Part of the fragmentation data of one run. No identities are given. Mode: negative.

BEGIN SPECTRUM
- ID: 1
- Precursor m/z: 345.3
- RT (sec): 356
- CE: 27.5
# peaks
313.3; 100
314.3; 15
331.3; 4
END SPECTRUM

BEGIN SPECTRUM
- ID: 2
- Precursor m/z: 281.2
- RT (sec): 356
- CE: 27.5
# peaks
97.1; 4
111.1; 5
182.7; 5
189.1; 6
222.0; 5
227.1; 4
237.1; 4
244.3; 4
247.9; 7
261.2; 4
262.3; 37
263.2; 85
264.2; 41
281.3; 100
END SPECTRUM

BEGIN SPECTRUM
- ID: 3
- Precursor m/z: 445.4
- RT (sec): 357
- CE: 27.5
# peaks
191.0; 10
295.2; 5
313.3; 100
314.3; 20
331.2; 3
415.3; 34
416.3; 12
427.4; 14
428.4; 5
END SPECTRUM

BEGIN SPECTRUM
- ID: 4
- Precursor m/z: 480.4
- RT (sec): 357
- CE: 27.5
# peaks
408.5; 14
409.4; 100
421.5; 2
423.2; 8
424.3; 69
425.3; 12
437.3; 4
END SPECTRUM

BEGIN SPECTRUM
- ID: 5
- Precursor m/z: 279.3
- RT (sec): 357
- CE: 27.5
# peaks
233.2; 3
234.2; 4
243.2; 5
259.3; 4
261.2; 100
262.1; 21
END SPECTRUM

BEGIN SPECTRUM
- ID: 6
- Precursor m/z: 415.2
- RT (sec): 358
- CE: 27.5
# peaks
297.3; 11
323.2; 97
341.2; 100
371.2; 33
397.2; 3
END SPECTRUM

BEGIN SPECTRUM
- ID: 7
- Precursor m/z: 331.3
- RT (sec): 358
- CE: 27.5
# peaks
313.4; 100
314.3; 16
331.3; 3
END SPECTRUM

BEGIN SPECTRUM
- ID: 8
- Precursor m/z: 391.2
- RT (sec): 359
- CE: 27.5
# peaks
299.2; 100
317.2; 44
END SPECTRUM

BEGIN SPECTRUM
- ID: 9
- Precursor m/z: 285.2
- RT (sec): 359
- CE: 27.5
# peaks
83.1; 4
109.0; 5
123.1; 5
159.0; 9
161.2; 6
163.1; 3
174.0; 84
175.1; 5
189.2; 11
201.1; 19
257.2; 3
265.2; 8
267.1; 100
268.2; 18
END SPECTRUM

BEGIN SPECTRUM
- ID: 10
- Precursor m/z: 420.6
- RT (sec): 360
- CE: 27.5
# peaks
285.4; 21
327.2; 46
329.2; 38
344.3; 27
345.2; 81
346.3; 27
347.2; 23
375.4; 22
378.3; 25
387.5; 100
389.3; 30
391.2; 28
401.1; 38
403.3; 50
END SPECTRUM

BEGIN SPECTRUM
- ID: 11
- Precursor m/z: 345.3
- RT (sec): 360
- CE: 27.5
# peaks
313.4; 100
314.3; 14
331.3; 4
END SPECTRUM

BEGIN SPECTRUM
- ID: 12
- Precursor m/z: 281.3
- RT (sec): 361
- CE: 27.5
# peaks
97.1; 6
122.1; 3
189.1; 18
206.9; 4
209.1; 7
236.2; 8
237.2; 4
251.3; 3
253.2; 5
260.2; 10
262.3; 100
263.3; 60
264.3; 12
281.3; 66
END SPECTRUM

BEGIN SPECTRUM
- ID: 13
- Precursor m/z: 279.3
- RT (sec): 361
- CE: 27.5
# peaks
234.2; 4
243.2; 3
259.3; 6
261.1; 100
262.2; 16
279.3; 5
END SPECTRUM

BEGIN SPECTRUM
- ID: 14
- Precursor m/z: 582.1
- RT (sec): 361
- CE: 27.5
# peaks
435.2; 100
461.3; 5
END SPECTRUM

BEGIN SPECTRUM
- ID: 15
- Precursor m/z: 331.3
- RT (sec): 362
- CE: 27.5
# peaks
313.3; 100
314.3; 22
331.3; 4
END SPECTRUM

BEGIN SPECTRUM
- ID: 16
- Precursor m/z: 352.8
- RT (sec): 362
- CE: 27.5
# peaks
265.2; 6
279.2; 12
294.9; 36
309.3; 16
310.4; 7
320.4; 17
323.2; 16
324.5; 16
334.0; 8
335.3; 13
336.3; 100
337.3; 92
338.2; 7
347.3; 30
END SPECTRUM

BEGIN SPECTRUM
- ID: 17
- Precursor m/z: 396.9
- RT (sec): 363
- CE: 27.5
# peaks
259.1; 9
279.4; 8
335.8; 7
351.2; 7
352.3; 10
353.1; 11
354.6; 7
355.3; 9
366.3; 18
368.4; 10
369.2; 100
370.0; 16
379.4; 11
396.5; 13
END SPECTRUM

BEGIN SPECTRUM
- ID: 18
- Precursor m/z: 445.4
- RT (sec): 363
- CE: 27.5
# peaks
191.0; 9
295.3; 4
313.3; 100
314.3; 19
331.3; 4
415.3; 34
416.3; 10
427.4; 12
428.4; 5
END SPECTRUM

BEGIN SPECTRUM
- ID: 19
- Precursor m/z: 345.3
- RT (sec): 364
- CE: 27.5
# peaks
313.3; 100
314.3; 15
331.3; 3
END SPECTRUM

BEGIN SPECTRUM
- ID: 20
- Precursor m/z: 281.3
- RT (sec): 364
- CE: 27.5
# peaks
83.1; 8
183.1; 7
222.5; 6
224.1; 6
234.2; 5
237.1; 30
244.3; 6
249.0; 13
260.3; 5
261.2; 5
262.2; 97
263.3; 84
264.2; 22
281.3; 100
END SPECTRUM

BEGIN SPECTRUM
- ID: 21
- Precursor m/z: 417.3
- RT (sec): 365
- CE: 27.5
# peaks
325.3; 43
343.3; 100
END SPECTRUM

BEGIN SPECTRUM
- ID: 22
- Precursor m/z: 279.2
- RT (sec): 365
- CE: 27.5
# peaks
82.8; 3
233.6; 4
234.3; 13
235.3; 5
243.3; 3
246.4; 2
259.5; 4
260.6; 9
261.2; 100
262.2; 9
279.2; 3
END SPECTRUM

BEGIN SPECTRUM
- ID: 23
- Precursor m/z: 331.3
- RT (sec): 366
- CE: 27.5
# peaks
313.3; 100
314.3; 23
331.3; 4
END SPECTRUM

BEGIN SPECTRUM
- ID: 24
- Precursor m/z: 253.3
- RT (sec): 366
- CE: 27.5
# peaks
83.0; 2
90.8; 2
95.0; 3
96.9; 2
167.1; 3
182.9; 2
191.1; 4
195.2; 2
209.0; 15
221.3; 3
235.2; 29
236.1; 7
249.2; 1
253.2; 100
END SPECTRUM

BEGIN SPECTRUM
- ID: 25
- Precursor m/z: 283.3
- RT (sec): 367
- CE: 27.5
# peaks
135.1; 30
159.0; 10
174.2; 78
175.0; 15
187.0; 18
189.0; 15
199.1; 41
229.0; 11
253.1; 24
255.0; 9
263.1; 13
264.2; 33
265.3; 100
283.3; 50
END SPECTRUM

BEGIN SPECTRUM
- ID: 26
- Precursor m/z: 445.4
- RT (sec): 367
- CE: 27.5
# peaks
191.1; 10
295.3; 4
313.3; 100
314.2; 22
331.3; 4
415.3; 34
416.3; 11
427.4; 11
428.4; 4
END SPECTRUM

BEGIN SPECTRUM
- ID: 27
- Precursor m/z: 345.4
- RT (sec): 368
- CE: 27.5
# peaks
313.3; 100
314.2; 15
331.2; 3
END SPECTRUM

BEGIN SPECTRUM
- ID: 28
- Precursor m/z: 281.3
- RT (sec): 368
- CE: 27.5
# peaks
111.1; 6
121.0; 4
127.1; 4
225.1; 6
236.1; 6
236.9; 12
248.2; 4
249.1; 11
251.3; 4
252.1; 5
262.3; 19
263.2; 100
264.2; 9
281.3; 58
END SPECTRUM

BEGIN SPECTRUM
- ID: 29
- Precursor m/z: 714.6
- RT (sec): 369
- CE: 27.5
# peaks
253.2; 60
254.2; 6
281.3; 100
282.3; 14
450.3; 15
451.4; 2
478.4; 5
END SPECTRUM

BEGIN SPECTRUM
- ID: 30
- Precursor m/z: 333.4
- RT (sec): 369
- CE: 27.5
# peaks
314.3; 100
315.3; 17
316.4; 3
END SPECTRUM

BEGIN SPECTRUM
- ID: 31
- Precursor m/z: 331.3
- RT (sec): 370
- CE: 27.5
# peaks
313.2; 100
314.3; 18
331.2; 4
END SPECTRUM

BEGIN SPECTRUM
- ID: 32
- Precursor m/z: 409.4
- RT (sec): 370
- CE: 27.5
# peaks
335.3; 100
336.3; 25
349.3; 3
352.2; 4
365.1; 2
391.2; 17
392.4; 4
394.4; 2
END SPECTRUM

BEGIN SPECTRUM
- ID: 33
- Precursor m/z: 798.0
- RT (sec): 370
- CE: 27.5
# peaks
473.2; 43
501.2; 38
534.2; 52
562.3; 82
616.6; 68
675.1; 44
736.6; 100
738.5; 80
740.5; 90
754.0; 60
760.4; 61
761.5; 91
780.5; 49
783.3; 61
END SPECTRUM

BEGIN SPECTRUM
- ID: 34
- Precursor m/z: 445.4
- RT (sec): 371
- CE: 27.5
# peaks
190.9; 10
295.2; 5
313.3; 100
314.4; 18
331.3; 3
415.4; 36
416.3; 11
427.3; 12
428.4; 5
END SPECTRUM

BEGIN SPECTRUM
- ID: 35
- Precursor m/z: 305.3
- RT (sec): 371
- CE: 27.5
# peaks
207.2; 4
219.2; 3
260.1; 9
261.3; 100
262.3; 13
277.1; 15
278.1; 2
285.2; 5
286.2; 9
287.3; 30
288.3; 6
289.3; 2
303.1; 6
END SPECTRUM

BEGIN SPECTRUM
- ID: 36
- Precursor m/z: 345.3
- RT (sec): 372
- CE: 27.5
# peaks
313.3; 100
314.2; 15
331.2; 4
END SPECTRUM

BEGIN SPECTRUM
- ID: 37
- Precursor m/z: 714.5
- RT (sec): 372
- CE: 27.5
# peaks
253.2; 54
254.2; 5
281.2; 100
282.3; 11
450.2; 14
451.3; 2
478.3; 6
END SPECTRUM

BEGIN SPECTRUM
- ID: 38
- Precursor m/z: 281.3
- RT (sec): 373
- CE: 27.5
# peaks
155.0; 5
174.2; 5
197.1; 7
205.0; 5
207.1; 4
225.2; 7
238.0; 9
245.1; 8
253.0; 7
261.3; 17
262.2; 46
263.2; 100
264.2; 11
281.3; 99
END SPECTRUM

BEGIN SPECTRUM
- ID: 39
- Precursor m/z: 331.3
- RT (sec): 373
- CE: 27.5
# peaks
313.3; 100
314.3; 15
331.3; 3
END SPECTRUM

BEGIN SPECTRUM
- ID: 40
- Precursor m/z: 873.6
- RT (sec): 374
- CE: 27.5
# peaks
725.5; 2
741.7; 100
742.7; 26
751.5; 5
752.5; 3
809.9; 3
810.6; 6
811.7; 3
END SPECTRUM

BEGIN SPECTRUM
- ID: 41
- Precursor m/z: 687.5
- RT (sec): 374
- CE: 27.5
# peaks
253.1; 77
255.3; 39
281.3; 74
365.2; 100
393.0; 100
524.7; 44
626.5; 50
627.5; 35
644.5; 40
655.6; 32
667.5; 29
669.7; 47
671.0; 29
687.5; 35
END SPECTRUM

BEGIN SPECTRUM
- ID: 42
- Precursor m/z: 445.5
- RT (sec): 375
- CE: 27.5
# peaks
191.0; 10
295.2; 4
313.3; 100
314.3; 23
331.2; 3
415.4; 37
416.3; 10
427.4; 13
428.4; 4
END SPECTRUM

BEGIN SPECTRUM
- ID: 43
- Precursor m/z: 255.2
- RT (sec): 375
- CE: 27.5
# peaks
122.0; 1
139.8; 1
172.0; 1
180.0; 1
192.0; 1
211.0; 3
223.2; 2
225.0; 1
227.3; 2
236.3; 2
237.2; 8
238.3; 4
239.9; 1
255.2; 100
END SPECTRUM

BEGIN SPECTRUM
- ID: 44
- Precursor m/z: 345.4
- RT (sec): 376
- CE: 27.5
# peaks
313.3; 100
314.3; 24
331.3; 6
END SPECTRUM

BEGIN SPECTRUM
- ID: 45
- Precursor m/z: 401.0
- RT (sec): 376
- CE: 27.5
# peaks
294.9; 75
295.8; 4
400.9; 100
END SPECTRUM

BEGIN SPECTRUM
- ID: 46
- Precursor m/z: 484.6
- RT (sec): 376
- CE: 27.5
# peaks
379.0; 5
380.0; 2
401.0; 6
440.8; 100
441.8; 6
458.9; 3
END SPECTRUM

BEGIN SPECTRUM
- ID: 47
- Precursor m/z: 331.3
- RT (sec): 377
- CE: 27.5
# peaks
224.9; 5
313.3; 100
314.3; 23
331.2; 4
END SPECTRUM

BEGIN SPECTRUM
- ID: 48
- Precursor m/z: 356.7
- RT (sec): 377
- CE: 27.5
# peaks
294.8; 100
310.4; 3
311.2; 18
312.6; 68
313.3; 4
324.9; 2
336.9; 9
338.3; 3
346.9; 3
END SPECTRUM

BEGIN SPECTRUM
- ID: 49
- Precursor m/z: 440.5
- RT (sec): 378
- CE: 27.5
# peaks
334.8; 5
378.7; 6
394.8; 4
400.9; 100
402.0; 2
418.2; 3
419.0; 4
END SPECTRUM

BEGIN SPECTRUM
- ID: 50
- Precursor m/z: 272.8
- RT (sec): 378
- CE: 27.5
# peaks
228.9; 100
END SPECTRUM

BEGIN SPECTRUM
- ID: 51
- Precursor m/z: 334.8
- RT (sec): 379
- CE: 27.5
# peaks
294.8; 100
295.9; 3
END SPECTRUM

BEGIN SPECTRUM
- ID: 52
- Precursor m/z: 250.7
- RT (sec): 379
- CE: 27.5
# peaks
178.8; 10
188.9; 20
205.2; 4
206.7; 100
220.2; 5
232.8; 3
235.3; 5
250.9; 2
END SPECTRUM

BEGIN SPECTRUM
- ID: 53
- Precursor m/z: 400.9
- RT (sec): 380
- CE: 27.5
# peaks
295.0; 87
296.0; 6
356.9; 3
378.0; 7
386.9; 4
400.8; 100
END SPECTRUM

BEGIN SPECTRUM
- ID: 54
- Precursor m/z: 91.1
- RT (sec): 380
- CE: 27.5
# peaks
58.9; 5
70.9; 5
88.8; 4
90.9; 100
END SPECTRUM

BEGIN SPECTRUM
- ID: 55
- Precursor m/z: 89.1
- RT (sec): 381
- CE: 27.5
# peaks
88.9; 100
END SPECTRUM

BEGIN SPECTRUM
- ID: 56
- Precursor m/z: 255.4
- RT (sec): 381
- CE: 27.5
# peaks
150.3; 5
169.3; 2
191.9; 4
193.4; 2
211.1; 2
212.1; 3
223.1; 3
233.5; 4
235.9; 11
236.9; 100
237.9; 16
241.0; 2
255.2; 38
END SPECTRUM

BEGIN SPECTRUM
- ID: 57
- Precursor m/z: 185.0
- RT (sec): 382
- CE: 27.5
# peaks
88.9; 57
97.0; 21
111.2; 10
122.9; 22
125.0; 10
138.9; 14
140.0; 12
141.0; 89
143.1; 12
153.1; 10
154.9; 11
165.9; 31
167.0; 81
185.1; 100
END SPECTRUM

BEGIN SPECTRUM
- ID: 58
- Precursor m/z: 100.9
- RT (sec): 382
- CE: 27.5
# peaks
57.0; 17
73.0; 1
83.0; 1
101.1; 100
END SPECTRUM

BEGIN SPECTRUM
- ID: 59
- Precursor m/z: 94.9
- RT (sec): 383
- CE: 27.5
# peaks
94.0; 8
95.0; 100
END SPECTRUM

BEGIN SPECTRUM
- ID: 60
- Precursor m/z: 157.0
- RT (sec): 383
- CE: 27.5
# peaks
97.1; 1
102.0; 1
111.8; 2
112.9; 2
128.2; 1
129.2; 2
138.0; 3
139.0; 8
157.0; 100
END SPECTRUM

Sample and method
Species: Rattus norvegicus
Instrument: Thermo Q Exactive Orbitrap
Study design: Study of cerebral metabolite pools in rat brain after acute cocaine injection and after withdrawal following repeated cocaine, compared with controls.
Method: negative mode, reversed phase C18-PFP
Material: brain tissue
This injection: chromatography: Reversed phase; ACE Excel 2 C18-PFP (100 x 2.1mm, 2um)
Dataset: Cocaine administration and withdrawal
